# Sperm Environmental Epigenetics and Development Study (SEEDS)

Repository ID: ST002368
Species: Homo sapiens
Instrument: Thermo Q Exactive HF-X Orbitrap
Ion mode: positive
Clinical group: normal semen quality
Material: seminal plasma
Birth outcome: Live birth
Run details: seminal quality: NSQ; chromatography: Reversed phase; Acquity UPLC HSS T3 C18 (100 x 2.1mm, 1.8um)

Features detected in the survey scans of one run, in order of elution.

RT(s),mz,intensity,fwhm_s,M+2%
25,297.082,6.1e6,31,-
25,126.055,1.2e6,19,-
26,225.043,1.8e6,31,-
26,264.168,1.4e6,7,-
27,102.113,5.8e6,6,-
27,239.665,2.8e6,5,-
27,102.108,2.2e6,6,-
27,128.571,1.9e6,5,-
27,232.658,1.2e6,5,-
27,165.623,1.1e6,7,-
27,176.092,1.1e6,5,-
29,79.586,2.3e7,5,-
29,141.139,1.3e7,5,-
29,71.575,1.3e7,5,-
29,204.220,1.2e7,6,-
29,186.196,1.0e7,5,-
29,287.175,7.7e6,3,-
29,70.065,6.7e6,5,-
29,168.136,5.7e6,6,-
29,165.131,3.5e6,6,-
29,98.096,3.4e6,6,-
29,130.136,2.9e6,5,-
29,86.096,2.8e6,32,-
29,103.115,2.7e6,5,-
29,110.096,2.1e6,6,-
29,158.165,2.0e6,5,-
29,80.088,1.8e6,5,-
29,213.207,1.6e6,12,-
29,105.003,1.5e6,32,-
29,156.126,1.5e6,6,-
29,259.249,1.5e6,5,-
29,169.170,1.5e6,4,-
29,147.072,1.6e7,4,-
29,128.934,1.2e7,4,70
29,156.593,1.2e7,4,-
29,171.100,8.5e6,6,-
29,172.942,5.2e6,4,-
29,365.276,5.2e6,9,-
29,159.629,5.1e6,6,-
29,98.942,4.2e6,4,-
29,158.123,3.1e6,6,-
29,347.265,2.8e6,9,-
29,138.126,2.5e6,6,-
29,211.119,2.0e6,6,-
29,172.181,2.0e6,6,-
29,82.065,1.5e6,5,-
29,96.963,1.5e6,5,-
29,174.991,1.2e6,8,-
29,154.613,1.0e6,6,-
31,120.020,2.8e7,4,-
31,133.035,2.7e7,4,-
31,151.009,2.6e7,4,-
31,160.960,2.5e7,4,67
31,218.984,2.5e7,4,-
31,126.937,2.4e7,4,-
31,137.030,2.2e7,4,16
31,216.951,2.2e7,4,-
31,89.107,2.1e7,5,-
31,142.949,2.0e7,4,-
31,88.990,1.8e7,4,-
31,87.994,1.7e7,4,-
31,143.091,1.4e7,4,-
31,172.132,1.3e7,4,-
31,240.917,1.1e7,4,-
31,172.979,9.7e6,4,-
31,258.928,9.4e6,4,-
31,256.895,9.2e6,4,-
31,162.991,7.9e6,4,-
31,133.999,7.7e6,4,-
31,242.914,7.4e6,6,-
31,114.988,7.3e6,4,-
31,138.991,7.1e6,3,-
31,145.035,6.9e6,4,-
31,161.012,6.4e6,4,-
31,234.961,5.9e6,4,-
31,166.986,5.6e6,4,-
31,284.171,5.5e6,5,-
31,165.024,5.5e6,4,-
31,232.928,5.2e6,4,-
31,174.976,5.1e6,4,-
31,138.108,4.5e6,4,-
31,124.974,4.1e6,4,-
31,176.974,3.7e6,4,-
31,161.128,3.5e6,6,-
31,127.123,3.3e6,6,-
31,112.958,3.2e6,4,-
31,88.953,2.8e6,7,-
31,186.958,2.8e6,4,-
31,145.607,2.6e6,4,-
31,235.148,2.6e6,6,-
31,154.932,2.5e6,4,-
31,89.962,2.5e6,6,-
31,91.024,2.4e6,4,-
31,176.134,2.4e6,6,-
31,167.128,2.4e6,6,-
31,109.597,2.4e6,4,-
31,152.123,2.3e6,6,-
31,251.160,1.9e6,6,-
31,118.949,1.9e6,4,-
31,181.126,1.9e6,3,-
